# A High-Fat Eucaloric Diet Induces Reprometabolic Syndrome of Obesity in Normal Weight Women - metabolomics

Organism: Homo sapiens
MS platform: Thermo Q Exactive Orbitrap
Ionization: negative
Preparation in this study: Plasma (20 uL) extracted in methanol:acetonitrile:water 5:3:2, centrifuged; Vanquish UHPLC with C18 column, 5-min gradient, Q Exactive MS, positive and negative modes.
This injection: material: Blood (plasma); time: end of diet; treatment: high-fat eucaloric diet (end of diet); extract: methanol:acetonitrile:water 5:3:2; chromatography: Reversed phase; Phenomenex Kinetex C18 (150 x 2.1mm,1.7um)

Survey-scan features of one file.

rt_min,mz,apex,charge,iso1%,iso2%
3.04,227.201,9.1e4,-,-,-
3.04,726.545,8.8e4,-,-,-
3.04,241.217,8.3e4,-,-,-
3.04,160.936,6.3e4,-,-,-
3.04,267.233,9.7e4,-,-,-
3.05,119.035,3.3e5,-,-,-
3.05,299.099,1.1e5,-,-,-
3.05,792.579,8.3e4,-,-,-
3.05,389.288,8.2e4,-,-,-
3.05,672.353,8.2e4,-,-,-
3.05,365.219,7.6e4,-,-,-
3.05,579.358,1.9e5,-,-,-
3.05,717.528,1.2e5,-,-,-
3.05,551.363,1.1e5,-,-,-
3.06,533.352,3.8e5,-,-,-
3.06,593.374,2.2e5,-,-,-
3.06,701.595,1.9e5,-,-,-
3.06,778.563,1.4e5,-,-,-
3.06,449.295,6.9e4,-,-,-
3.06,277.184,6.6e4,-,-,-
3.06,180.033,2.3e5,-,-,-
3.06,779.569,1.1e5,-,-,-
3.06,129.054,1.0e5,-,-,-
3.06,89.023,9.9e4,-,-,-
3.07,159.050,7.8e4,-,-,-
3.08,181.051,2.3e5,-,-,-
3.08,226.092,2.1e5,-,-,-
3.08,253.104,1.7e5,-,-,-
3.08,284.127,1.4e5,-,-,-
3.08,236.094,1.3e5,-,-,-
3.08,295.143,1.2e5,-,-,-
3.08,116.962,1.1e5,-,-,-
3.08,185.066,1.1e5,-,-,-
3.08,309.122,1.0e5,-,-,-
3.08,117.932,1.0e5,-,-,-
3.08,256.132,9.6e4,-,-,-
3.08,294.111,9.5e4,-,-,-
3.08,124.058,9.5e4,-,-,-
3.08,238.110,9.3e4,-,-,-
3.08,206.076,8.9e4,-,-,-
3.08,176.065,8.5e4,-,-,-
3.08,148.087,8.5e4,-,-,-
3.08,128.009,8.5e4,-,-,-
3.08,273.111,7.4e4,-,-,-
3.08,285.111,7.1e4,-,-,-
3.08,116.923,3.9e5,-,-,-
3.08,192.088,1.2e5,-,-,-
3.08,217.120,1.1e5,-,-,-
3.08,140.985,9.8e4,-,-,-
3.08,306.122,9.0e4,-,-,-
3.08,115.039,8.0e4,-,-,-
3.09,133.943,9.3e4,-,-,-
3.09,366.268,7.0e4,-,-,-
3.09,157.122,7.0e4,-,-,-
3.10,285.083,1.0e5,-,-,-
3.10,203.104,1.3e5,-,-,-
3.10,96.019,9.5e4,-,-,-
3.10,140.009,8.6e4,-,-,-
3.10,141.066,8.0e4,-,-,-
3.10,168.077,7.7e4,-,-,-
3.11,599.545,1.7e5,-,-,-
3.11,539.432,1.2e5,-,-,-
3.11,688.582,9.3e4,-,-,-
3.11,594.376,9.5e4,-,-,-
3.11,140.939,7.5e4,-,-,-
3.12,185.070,1.0e5,-,-,-
3.12,162.086,9.6e4,-,-,-
3.12,612.331,8.0e4,-,-,-
3.12,106.028,1.1e5,-,-,-
3.12,207.088,8.6e4,-,-,-
3.12,115.039,6.7e4,-,-,-
3.13,657.335,1.1e5,-,-,-
3.13,76.986,1.1e5,-,-,-
3.13,816.577,1.0e5,-,-,-
3.13,216.052,6.9e4,-,-,-
3.13,241.217,6.8e4,-,-,-
3.14,425.364,1.6e5,-,-,-
3.14,329.270,6.9e4,-,-,-
3.15,702.598,9.8e4,-,-,-
3.15,375.269,7.9e4,-,-,-
3.15,890.464,7.5e4,-,-,-
3.15,80.000,1.4e5,-,-,-
3.15,132.030,1.3e5,-,-,-
3.15,128.024,1.1e5,-,-,-
3.15,213.053,9.5e4,-,-,-
3.15,92.013,9.2e4,-,-,-
3.16,116.924,3.9e5,-,-,-
3.16,473.385,1.3e5,-,-,-
3.16,204.052,1.1e5,-,-,-
3.16,101.034,1.1e5,-,-,-
3.16,213.097,8.7e4,-,-,-
3.16,153.030,7.8e4,-,-,-
3.16,273.111,6.8e4,-,-,-
3.16,599.545,1.4e5,-,-,-
3.16,134.893,1.2e5,-,-,-
3.16,613.560,1.1e5,-,-,-
3.16,137.939,1.1e5,-,-,-
3.16,766.535,8.3e4,-,-,-
3.16,116.934,8.0e4,-,-,-
3.17,211.081,9.6e4,-,-,-
3.17,147.074,9.1e4,-,-,-
3.17,206.068,8.6e4,-,-,-
3.18,217.120,7.7e4,-,-,-
3.18,117.931,8.7e4,-,-,-
3.19,271.095,7.3e4,-,-,-
3.20,164.057,2.0e5,-,-,-
3.20,238.110,1.2e5,-,-,-
3.20,245.116,1.1e5,-,-,-
3.20,66.016,1.0e5,-,-,-
3.20,259.095,9.6e4,-,-,-
3.20,139.014,8.3e4,-,-,-
3.20,535.407,8.1e4,-,-,-
3.20,116.034,7.6e4,-,-,-
3.20,176.065,7.6e4,-,-,-
3.20,116.893,1.2e5,-,-,-
3.20,140.985,1.1e5,-,-,-
3.20,115.039,8.8e4,-,-,-
3.20,116.914,7.5e4,-,-,-
3.20,185.027,7.2e4,-,-,-
3.21,135.944,3.1e5,-,-,-
3.21,134.893,1.3e5,-,-,-
3.21,185.070,1.1e5,-,-,-
3.21,190.109,1.0e5,-,-,-
3.21,344.138,8.3e4,-,-,-
3.21,612.332,7.0e4,-,-,-
3.22,295.143,1.4e5,-,-,-
3.22,190.081,6.4e4,-,-,-
3.22,671.351,1.7e5,-,-,-
3.22,766.535,7.2e4,-,-,-
3.23,91.012,6.6e4,-,-,-
3.24,248.080,9.5e4,-,-,-
3.24,159.050,8.5e4,-,-,-
3.24,551.363,1.0e5,-,-,-
3.24,206.076,9.0e4,-,-,-
3.24,133.943,7.6e4,-,-,-
3.24,890.465,7.1e4,-,-,-
3.24,836.537,7.1e4,-,-,-
3.24,293.179,6.3e4,-,-,-
3.25,156.030,2.5e5,-,-,-
3.25,130.027,1.2e5,-,-,-
3.25,238.093,9.3e4,-,-,-
3.25,124.058,7.2e4,-,-,-
3.26,785.670,8.2e4,-,-,-
3.26,723.517,8.1e4,-,-,-
3.26,147.055,1.1e5,-,-,-
3.26,211.081,1.1e5,-,-,-
3.26,205.966,9.8e4,-,-,-
3.26,309.122,8.3e4,-,-,-
3.26,323.138,7.4e4,-,-,-
3.26,189.097,5.8e4,-,-,-
3.27,212.077,9.7e4,-,-,-
3.29,130.027,1.1e5,-,-,-
3.29,137.071,1.0e5,-,-,-
3.29,154.025,9.0e4,-,-,-
3.29,140.009,8.1e4,-,-,-
3.30,583.257,1.8e5,-,-,-
3.30,688.582,1.0e5,-,-,-
3.30,295.264,9.9e4,-,-,-
3.30,168.031,1.3e5,-,-,-
3.30,172.026,1.1e5,-,-,-
3.30,167.035,1.1e5,-,-,-
3.30,160.025,8.3e4,-,-,-
3.31,134.893,9.1e4,-,-,-
3.31,111.038,7.1e4,-,-,-
3.32,105.019,8.6e4,-,-,-
3.32,149.035,7.7e4,-,-,-
3.32,148.087,6.8e4,-,-,-
3.32,205.966,1.0e5,-,-,-
3.32,151.070,8.4e4,-,-,-
3.33,580.361,7.1e4,-,-,-
3.34,279.111,4.0e5,-,-,-
3.34,305.127,2.6e5,-,-,-
3.34,122.054,2.0e5,-,-,-
3.34,277.096,1.6e5,-,-,-
3.34,108.046,1.5e5,-,-,-
3.34,259.095,1.4e5,-,-,-
3.34,106.028,1.4e5,-,-,-
3.34,320.138,1.3e5,-,-,-
3.34,230.068,1.3e5,-,-,-
3.34,280.095,1.3e5,-,-,-
3.34,318.122,1.1e5,-,-,-
3.34,245.116,1.1e5,-,-,-
3.34,96.044,1.1e5,-,-,-
3.34,175.081,1.0e5,-,-,-
3.34,228.108,1.0e5,-,-,-
3.34,163.098,9.6e4,-,-,-
3.34,201.957,9.6e4,-,-,-
3.34,139.014,9.5e4,-,-,-
3.34,207.088,9.3e4,-,-,-
3.34,140.939,8.7e4,-,-,-
3.34,133.943,8.7e4,-,-,-
3.34,284.127,8.6e4,-,-,-
3.34,238.093,8.5e4,-,-,-
3.34,176.065,8.3e4,-,-,-
3.34,726.546,8.2e4,-,-,-
3.34,594.376,7.6e4,-,-,-
3.34,273.111,7.1e4,-,-,-
3.34,717.527,7.0e4,-,-,-
3.34,319.143,1.6e5,-,-,-
3.34,306.122,1.1e5,-,-,-
3.34,293.180,6.4e4,-,-,-
3.34,766.536,5.6e4,-,-,-
3.35,139.061,6.7e4,-,-,-
3.36,593.479,1.4e5,-,-,-
3.36,184.026,1.1e5,-,-,-
3.36,183.042,1.1e5,-,-,-
3.36,160.025,1.0e5,-,-,-
3.36,778.562,9.3e4,-,-,-
3.36,149.035,6.7e4,-,-,-
3.36,129.031,6.1e4,-,-,-
3.36,236.069,1.1e5,-,-,-
3.36,91.012,1.1e5,-,-,-
3.36,116.893,7.8e4,-,-,-
3.36,124.058,7.6e4,-,-,-
3.36,160.014,7.4e4,-,-,-
3.36,194.047,7.3e4,-,-,-
3.37,103.016,1.7e5,-,-,-
3.37,195.042,1.2e5,-,-,-
3.37,83.000,1.1e5,-,-,-
3.37,92.013,9.0e4,-,-,-
3.38,117.931,7.3e4,-,-,-
3.38,117.932,7.2e4,-,-,-
3.38,116.923,3.2e5,-,-,-
3.39,175.073,8.1e4,-,-,-
3.39,82.016,1.3e5,-,-,-
3.39,161.009,9.1e4,-,-,-
3.39,148.033,8.5e4,-,-,-
3.40,213.097,1.0e5,-,-,-
3.40,109.014,8.1e4,-,-,-
3.40,107.046,8.0e4,-,-,-
3.40,495.406,8.0e4,-,-,-
3.40,167.057,6.6e4,-,-,-
3.42,96.044,7.0e4,-,-,-
3.42,108.046,1.2e5,-,-,-
3.43,614.563,3.1e5,-,-,-
3.43,351.252,1.8e5,-,-,-
3.44,70.816,8.5e4,-,-,-
3.45,265.096,1.7e5,-,-,-
3.45,220.084,9.7e4,-,-,-
3.45,285.083,9.1e4,-,-,-
3.45,139.061,8.0e4,-,-,-
3.45,177.041,2.9e5,-,-,-
3.45,79.029,2.9e5,-,-,-
3.45,158.035,2.8e5,-,-,-
3.45,106.003,2.5e5,-,-,-
3.45,249.089,2.3e5,-,-,-
3.45,107.011,2.2e5,-,-,-
3.45,167.020,2.2e5,-,-,-
3.45,148.025,1.9e5,-,-,-
3.45,120.043,1.8e5,-,-,-
3.45,183.042,1.8e5,-,-,-
3.45,267.100,1.5e5,-,-,-
3.45,236.069,1.4e5,-,-,-
3.45,239.069,1.3e5,-,-,-
3.45,128.024,1.3e5,-,-,-
3.45,124.998,1.2e5,-,-,-
3.45,296.127,1.2e5,-,-,-
3.45,162.086,1.2e5,-,-,-
3.45,280.095,1.1e5,-,-,-
3.45,259.095,1.1e5,-,-,-
3.45,246.100,1.1e5,-,-,-
3.45,238.110,9.3e4,-,-,-
3.45,110.023,9.3e4,-,-,-
3.45,344.138,9.0e4,-,-,-
3.45,147.075,9.0e4,-,-,-
3.45,256.132,8.7e4,-,-,-
3.45,189.097,8.6e4,-,-,-
3.45,128.009,8.4e4,-,-,-
3.46,98.035,3.8e5,-,-,-
3.46,109.003,3.4e5,-,-,-
3.46,162.041,2.5e5,-,-,-
3.46,172.026,2.2e5,-,-,-
3.46,93.027,2.1e5,-,-,-
3.46,151.025,2.0e5,-,-,-
3.46,126.030,1.8e5,-,-,-
3.46,149.009,1.6e5,-,-,-
3.46,82.016,1.2e5,-,-,-
3.46,99.990,1.1e5,-,-,-
3.46,149.035,9.5e4,-,-,-
3.46,76.986,9.5e4,-,-,-
3.46,112.014,7.8e4,-,-,-
3.46,180.041,6.9e4,-,-,-
3.47,323.138,6.3e4,-,-,-
3.48,92.013,6.6e4,-,-,-
3.48,83.026,8.3e4,-,-,-
3.48,778.563,6.5e4,-,-,-
3.49,160.014,1.4e5,-,-,-
3.49,221.058,1.2e5,-,-,-
3.49,195.042,1.0e5,-,-,-
3.49,197.046,1.0e5,-,-,-
3.49,340.203,9.2e4,-,-,-
3.49,215.057,7.7e4,-,-,-
3.49,739.513,1.1e5,-,-,-
3.49,789.528,1.0e5,-,-,-
3.49,377.301,8.3e4,-,-,-
3.50,137.939,8.7e4,-,-,-
3.50,192.088,6.6e4,-,-,-
3.51,201.053,1.4e5,-,-,-
3.51,158.059,7.9e4,-,-,-
3.51,180.041,7.8e4,-,-,-
3.51,176.065,7.5e4,-,-,-
3.51,266.080,7.4e4,-,-,-
3.51,137.009,6.1e4,-,-,-
3.51,83.000,1.0e5,-,-,-
3.52,215.093,1.0e5,-,-,-
3.52,80.000,3.1e5,-,-,-
3.52,82.016,1.1e5,-,-,-
3.52,79.016,1.0e5,-,-,-
3.52,284.127,8.5e4,-,-,-
3.52,147.074,7.8e4,-,-,-
3.53,688.582,7.6e4,-,-,-
3.54,72.992,1.8e5,-,-,-
3.54,220.084,7.1e4,-,-,-
3.54,153.030,6.9e4,-,-,-
3.54,111.038,6.5e4,-,-,-
3.54,129.032,6.1e4,-,-,-
3.54,180.033,1.4e5,-,-,-
3.54,417.341,8.8e4,-,-,-
3.54,160.936,7.0e4,-,-,-
3.54,159.942,6.6e4,-,-,-
3.55,701.595,1.2e5,-,-,-
3.55,116.934,7.7e4,-,-,-
3.56,71.012,8.5e4,-,-,-
3.56,259.095,8.6e4,-,-,-
3.56,739.512,7.7e4,-,-,-
3.58,116.923,3.8e5,-,-,-
3.58,473.385,1.0e5,-,-,-
3.58,144.019,4.1e5,-,-,-
3.58,156.031,3.5e5,-,-,-
3.58,171.030,2.7e5,-,-,-
3.58,133.998,2.6e5,-,-,-
3.58,198.042,2.3e5,-,-,-
3.58,148.014,2.1e5,-,-,-
3.58,212.057,2.1e5,-,-,-
3.58,121.003,2.1e5,-,-,-
3.58,142.015,2.1e5,-,-,-
3.58,168.031,1.9e5,-,-,-
3.58,184.026,1.8e5,-,-,-
3.58,183.030,1.7e5,-,-,-
3.58,167.035,1.7e5,-,-,-
3.58,140.024,1.4e5,-,-,-
3.58,203.068,1.3e5,-,-,-
3.58,157.015,1.3e5,-,-,-
3.58,185.066,1.2e5,-,-,-
3.58,160.014,1.1e5,-,-,-
3.58,225.053,1.1e5,-,-,-
3.58,128.009,1.1e5,-,-,-
3.58,131.011,1.0e5,-,-,-
3.58,213.078,1.0e5,-,-,-
3.58,194.047,1.0e5,-,-,-
3.58,195.042,1.0e5,-,-,-
3.58,201.041,9.4e4,-,-,-
3.58,149.035,9.3e4,-,-,-
3.58,207.042,9.3e4,-,-,-
3.58,76.986,8.9e4,-,-,-
3.58,118.023,8.8e4,-,-,-
3.58,175.081,8.6e4,-,-,-
3.58,117.931,7.6e4,-,-,-
3.59,121.998,3.0e5,-,-,-
3.59,135.019,2.5e5,-,-,-
3.59,185.046,2.3e5,-,-,-
3.59,160.025,1.7e5,-,-,-
3.59,189.041,1.7e5,-,-,-
3.59,109.998,1.5e5,-,-,-
3.59,112.014,1.2e5,-,-,-
3.59,139.025,1.1e5,-,-,-
3.59,129.019,1.0e5,-,-,-
3.59,146.022,8.8e4,-,-,-
3.59,129.032,7.7e4,-,-,-
3.59,162.049,7.5e4,-,-,-
3.59,105.027,6.4e4,-,-,-
3.60,103.016,1.8e5,-,-,-
3.60,171.042,1.3e5,-,-,-
3.60,82.016,1.2e5,-,-,-
3.60,109.022,8.6e4,-,-,-
3.60,112.003,8.0e4,-,-,-
3.60,96.044,7.3e4,-,-,-
3.61,121.027,3.8e5,-,-,-
3.61,119.048,2.0e5,-,-,-
3.61,98.011,1.1e5,-,-,-
3.61,99.990,1.1e5,-,-,-
3.62,96.019,1.4e5,-,-,-
3.62,77.013,1.4e5,-,-,-
3.62,192.088,9.9e4,-,-,-
3.62,92.013,8.4e4,-,-,-
3.62,295.143,7.4e4,-,-,-
3.63,129.032,7.3e4,-,-,-
3.63,344.138,1.3e5,-,-,-
3.63,284.127,9.3e4,-,-,-
3.63,215.094,9.3e4,-,-,-
3.63,190.109,9.1e4,-,-,-
3.63,246.100,8.3e4,-,-,-
3.63,188.076,8.2e4,-,-,-
3.63,228.108,8.1e4,-,-,-
3.63,295.106,7.4e4,-,-,-
3.63,124.058,7.3e4,-,-,-
3.63,323.138,7.2e4,-,-,-
3.64,215.068,1.9e5,-,-,-
3.64,66.016,8.8e4,-,-,-
3.64,175.073,7.9e4,-,-,-
